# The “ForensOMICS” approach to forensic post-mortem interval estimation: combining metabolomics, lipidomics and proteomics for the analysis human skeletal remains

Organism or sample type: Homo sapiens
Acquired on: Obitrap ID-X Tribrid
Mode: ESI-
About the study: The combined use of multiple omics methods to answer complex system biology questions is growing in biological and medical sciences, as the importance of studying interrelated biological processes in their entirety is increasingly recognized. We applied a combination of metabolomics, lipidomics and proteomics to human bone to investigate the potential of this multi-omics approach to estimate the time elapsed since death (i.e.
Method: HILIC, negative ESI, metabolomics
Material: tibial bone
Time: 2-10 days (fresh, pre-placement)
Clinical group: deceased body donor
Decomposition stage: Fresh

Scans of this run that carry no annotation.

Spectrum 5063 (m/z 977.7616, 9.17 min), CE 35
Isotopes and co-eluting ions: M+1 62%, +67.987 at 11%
104.9894 8
151.0866 11
173.8989 11
197.8854 10
255.8824 13
310.1063 12
405.4927 16
472.9685 14
933.6678 100

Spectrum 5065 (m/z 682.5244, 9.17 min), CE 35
145.1692 81
187.7890 86
412.8989 86
479.1405 75
557.3136 81
579.9683 100
619.1686 84

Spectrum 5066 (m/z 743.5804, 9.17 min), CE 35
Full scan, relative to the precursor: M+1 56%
121.1566 13
144.0457 17
165.0940 20
170.8847 20
244.8033 21
492.6520 24
589.4706 23
697.3804 100

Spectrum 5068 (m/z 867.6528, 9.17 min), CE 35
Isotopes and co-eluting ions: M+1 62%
108.0292 7
110.8911 9
114.9364 10
118.0579 10
128.0143 9
190.2167 11
303.2814 14
303.8948 12
344.2835 14
371.4029 14
380.4318 15
821.5833 100

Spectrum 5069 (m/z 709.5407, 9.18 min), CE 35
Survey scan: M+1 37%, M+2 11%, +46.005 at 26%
91.8623 26
112.9858 87
269.1263 31
281.2492 100
426.3355 27
458.5623 31
492.8054 27

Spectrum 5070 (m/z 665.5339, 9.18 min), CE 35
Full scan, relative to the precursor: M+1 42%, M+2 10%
104.9369 86
105.8840 93
116.9548 85
142.8432 86
159.0307 85
159.2050 83
168.8364 92
222.9764 93
295.2114 91
322.8359 84
326.1442 88
346.2857 88
466.9659 89
514.2049 100

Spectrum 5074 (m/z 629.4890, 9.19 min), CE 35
77.8913 94
98.8590 73
104.8657 100
110.9324 66
142.9245 70
208.1391 83
242.1682 66
299.8960 71
533.0978 81
613.0266 87

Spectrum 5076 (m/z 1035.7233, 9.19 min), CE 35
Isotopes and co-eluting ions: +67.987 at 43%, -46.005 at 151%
103.1333 8
310.1251 15
311.9651 16
391.9249 15
704.9078 16
967.1930 16
990.7407 100

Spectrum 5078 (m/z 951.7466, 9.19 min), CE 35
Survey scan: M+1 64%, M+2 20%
97.9850 45
206.9991 77
249.1603 80
249.1749 85
341.2976 100
365.1431 98
392.3192 98
437.7139 80
438.2528 96
487.8546 97
692.0347 85

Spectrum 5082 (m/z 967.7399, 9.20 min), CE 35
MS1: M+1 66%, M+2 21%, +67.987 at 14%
135.1143 71
170.8466 74
190.0072 87
219.1014 85
312.3167 100
324.1848 89
410.8292 99
503.4528 87
634.9049 92
642.7343 97
702.1708 84
871.2034 87
911.7197 88

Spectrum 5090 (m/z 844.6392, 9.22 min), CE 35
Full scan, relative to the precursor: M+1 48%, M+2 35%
154.1332 2
168.0420 13
168.8942 2
238.7822 3
276.2497 3
287.2001 3
388.1045 3
430.9949 3
520.2603 4
727.7101 3
785.6509 100

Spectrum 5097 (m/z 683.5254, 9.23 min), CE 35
487.3069 2
505.2745 2
505.3182 100
637.4150 52

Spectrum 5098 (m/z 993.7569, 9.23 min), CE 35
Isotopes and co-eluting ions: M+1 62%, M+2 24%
109.0810 24
112.0271 22
112.9849 59
115.9997 24
279.8820 43
281.2473 100
283.7290 37
297.3190 36
344.2989 39
476.0815 45
790.8414 39

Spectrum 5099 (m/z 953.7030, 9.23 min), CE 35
158.9120 68
247.1099 88
436.4036 100
496.1765 84
615.1996 100

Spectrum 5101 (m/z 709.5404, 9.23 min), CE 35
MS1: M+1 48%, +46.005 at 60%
85.0966 49
104.9979 77
112.9855 100
323.1865 59
402.7439 54

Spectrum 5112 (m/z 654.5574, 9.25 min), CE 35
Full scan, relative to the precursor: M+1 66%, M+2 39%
104.8653 82
114.1443 57
148.0852 62
184.2025 63
243.2803 50
247.2426 54
294.9608 52
300.1418 51
307.7078 48
497.7287 52
623.2509 57
654.5567 100

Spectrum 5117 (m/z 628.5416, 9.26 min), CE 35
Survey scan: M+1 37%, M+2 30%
264.0263 34
397.3367 35
435.0702 32
488.3300 36
531.8149 40
532.5878 36
628.5414 100

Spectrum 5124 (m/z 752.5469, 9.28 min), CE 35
92.0061 6
100.9329 61
112.9848 14
115.9200 54
136.9339 8
158.9745 100
175.0620 10
215.0150 11
268.1069 10
312.2229 10
316.0182 10
641.4937 10
706.4963 32
707.7542 13

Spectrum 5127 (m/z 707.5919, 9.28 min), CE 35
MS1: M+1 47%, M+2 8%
104.9950 9
107.2173 7
112.9858 35
117.8170 6
122.4670 10
173.4044 100
427.7202 8
513.6381 8

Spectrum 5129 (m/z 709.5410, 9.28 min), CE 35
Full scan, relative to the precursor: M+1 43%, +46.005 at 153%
102.0469 42
112.9856 100
310.7992 42
411.2869 49
629.0638 39

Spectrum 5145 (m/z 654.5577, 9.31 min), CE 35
99.9260 68
332.3339 78
359.7924 69
360.3140 72
459.3382 83
466.8412 75
481.0259 71
531.5625 67
654.5607 100

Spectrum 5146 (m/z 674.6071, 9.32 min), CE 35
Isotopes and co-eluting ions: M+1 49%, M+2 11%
80.9163 100
163.2133 48
295.3661 50
311.2739 39
333.1133 45
366.7831 51
376.8729 48
396.8564 51
396.8926 47
472.9682 55
511.3494 57
530.1846 47
589.3314 49
632.6835 59
650.3011 47

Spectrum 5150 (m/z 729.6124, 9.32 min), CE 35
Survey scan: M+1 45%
84.0090 87
90.8800 34
146.0197 34
152.0520 28
203.7850 31
259.1482 32
290.8275 34
480.8967 32
496.5331 34
580.4833 31
644.6007 100
696.2631 34

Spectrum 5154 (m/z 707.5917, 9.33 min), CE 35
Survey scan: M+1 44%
104.9386 23
112.9857 100
115.1291 15
125.0674 15
133.0461 15
163.8863 15
310.0181 15
554.6544 16

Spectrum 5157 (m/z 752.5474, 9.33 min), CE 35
100.9329 76
101.9195 10
115.9201 44
119.8751 13
131.1493 14
141.8952 13
158.9744 100
324.8343 17
340.0038 18
373.8496 18
376.8690 18
391.7308 17
706.5007 45

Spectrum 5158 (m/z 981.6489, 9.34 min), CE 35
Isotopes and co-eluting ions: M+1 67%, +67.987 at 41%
112.9849 100
180.9726 36
197.9871 24
202.8897 24
202.9005 25
247.9362 24
278.8239 24
346.7708 25
358.2428 29
511.9026 31
785.6526 80
796.8293 29
935.6717 37
965.2393 29

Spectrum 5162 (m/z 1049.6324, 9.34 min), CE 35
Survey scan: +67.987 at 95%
106.0341 16
112.9849 100
161.8838 22
169.0375 20
172.1429 21
192.9401 28
204.0865 23
209.9954 25
245.0096 29
292.7344 29
688.6347 29
845.3126 29
1025.0245 28

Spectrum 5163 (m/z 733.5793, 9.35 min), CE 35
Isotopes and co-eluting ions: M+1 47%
112.9848 77
128.8773 14
139.0062 20
159.9682 19
172.8785 17
217.2135 17
252.2746 17
263.1039 20
301.3765 19
418.4596 20
428.9771 21
462.8046 21
465.2854 21
468.9819 19
502.5668 27
627.5173 100
669.5682 22
687.5747 84

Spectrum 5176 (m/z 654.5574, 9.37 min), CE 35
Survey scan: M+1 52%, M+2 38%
167.9501 20
197.7763 23
288.1590 22
654.5583 100

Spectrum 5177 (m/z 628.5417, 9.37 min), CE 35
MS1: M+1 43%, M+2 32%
78.0332 48
89.9964 48
147.8569 45
247.1002 45
288.9355 79
302.8570 49
628.5411 100

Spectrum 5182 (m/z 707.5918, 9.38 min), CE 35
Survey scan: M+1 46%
85.8021 7
112.9853 12
161.2476 7
173.4064 100
175.6467 6
213.7791 8
259.5551 7

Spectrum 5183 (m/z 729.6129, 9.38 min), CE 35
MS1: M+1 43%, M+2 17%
183.8740 91
220.1404 93
346.6523 100
523.6239 83
646.9499 86

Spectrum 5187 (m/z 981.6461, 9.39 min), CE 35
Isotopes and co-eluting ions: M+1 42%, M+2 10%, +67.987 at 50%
112.9849 100
142.0967 13
160.9393 14
181.8647 16
184.8915 17
295.8214 20
331.1958 17
440.8619 17
575.2293 20
579.8987 18
625.0656 20
707.9960 21
785.6541 64
935.6795 20

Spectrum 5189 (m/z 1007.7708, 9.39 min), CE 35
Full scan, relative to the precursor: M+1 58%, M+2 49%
130.0025 64
154.0363 80
230.8259 98
261.0604 99
266.0749 87
433.2431 95
836.5166 99
1003.6760 100

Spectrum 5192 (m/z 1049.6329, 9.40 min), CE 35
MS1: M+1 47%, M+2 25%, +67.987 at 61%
105.0038 20
106.8478 22
109.0771 21
112.9849 100
123.9349 33
225.1003 35
236.0224 36
357.1895 38
418.4218 41
522.3745 42
603.4143 40
676.7744 47

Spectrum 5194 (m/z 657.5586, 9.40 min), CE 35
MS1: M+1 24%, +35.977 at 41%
112.9851 100
211.0627 92
313.2926 69
529.4501 78

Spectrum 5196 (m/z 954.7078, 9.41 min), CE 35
104.8861 3
121.9041 3
131.9840 3
133.1624 3
168.0836 4
232.2416 5
430.1277 5
553.5756 6
595.5021 6
776.5471 23
908.6434 100

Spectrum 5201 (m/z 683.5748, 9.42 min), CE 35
505.3182 100
523.3327 2
637.4147 41

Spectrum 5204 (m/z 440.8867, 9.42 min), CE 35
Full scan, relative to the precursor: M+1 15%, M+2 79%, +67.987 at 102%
146.8698 7
146.9603 41
174.9551 100
302.9141 7
304.9125 85
397.9735 8
410.9814 8

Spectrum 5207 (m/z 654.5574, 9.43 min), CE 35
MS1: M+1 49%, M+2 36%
94.4858 8
96.3922 8
117.0328 7
122.2790 11
130.8268 8
142.3319 8
173.4052 100
188.6965 8
654.5547 10

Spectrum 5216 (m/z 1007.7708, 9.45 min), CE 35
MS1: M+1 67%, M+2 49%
102.8611 43
103.9875 44
144.0262 59
289.9771 73
295.8195 81
712.9960 100
798.2646 100
858.3438 94

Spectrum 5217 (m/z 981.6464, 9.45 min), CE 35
101.8858 39
102.1328 45
104.9461 39
112.9851 73
136.1598 49
225.1615 65
287.1175 76
358.9608 68
371.7385 71
471.2475 71
482.2298 67
504.9251 67
730.4850 77
935.6691 100

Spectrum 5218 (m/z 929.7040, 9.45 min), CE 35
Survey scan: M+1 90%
221.1656 84
304.0909 73
347.3053 81
374.8667 83
576.3537 84
759.3885 100

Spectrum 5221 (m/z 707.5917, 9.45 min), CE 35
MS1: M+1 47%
133.0012 86
135.1311 78
225.7905 100
276.3166 83
437.2373 96
500.4883 79
552.7101 87

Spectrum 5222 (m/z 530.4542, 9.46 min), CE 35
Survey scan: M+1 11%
84.0085 3
88.0852 1
259.1586 2
383.0097 2
530.4544 100

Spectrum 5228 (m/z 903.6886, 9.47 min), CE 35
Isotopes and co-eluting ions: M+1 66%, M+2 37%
104.9997 46
112.9850 100
115.9389 58
122.9478 49
135.0959 50
543.6053 74

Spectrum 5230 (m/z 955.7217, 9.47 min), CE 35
96.9594 5
103.1264 4
104.9540 7
114.0178 7
115.9231 7
126.0273 6
130.1161 6
169.2056 7
177.1241 8
206.0482 9
340.7754 9
367.9231 9
398.0849 8
692.6974 8
777.5431 61
802.5685 12
819.5803 22
909.6447 100

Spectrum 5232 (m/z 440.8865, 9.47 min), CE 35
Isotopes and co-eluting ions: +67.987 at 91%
146.9603 32
174.9551 100
304.9126 77
342.2073 7

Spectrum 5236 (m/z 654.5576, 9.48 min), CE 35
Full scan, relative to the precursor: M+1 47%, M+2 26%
291.1066 82
323.8215 87
358.3738 90
398.8885 91
552.1750 93
552.2244 100

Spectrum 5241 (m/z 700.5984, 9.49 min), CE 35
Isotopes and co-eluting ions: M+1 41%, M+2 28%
183.9375 22
272.7891 26
284.8720 23
390.2805 27
426.9546 23
522.3444 42
700.6037 100

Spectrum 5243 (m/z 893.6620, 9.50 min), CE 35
116.9892 50
132.9072 52
152.1973 59
153.0081 63
153.1077 70
174.2108 64
280.0257 76
426.3929 100
681.9474 93
806.1814 98
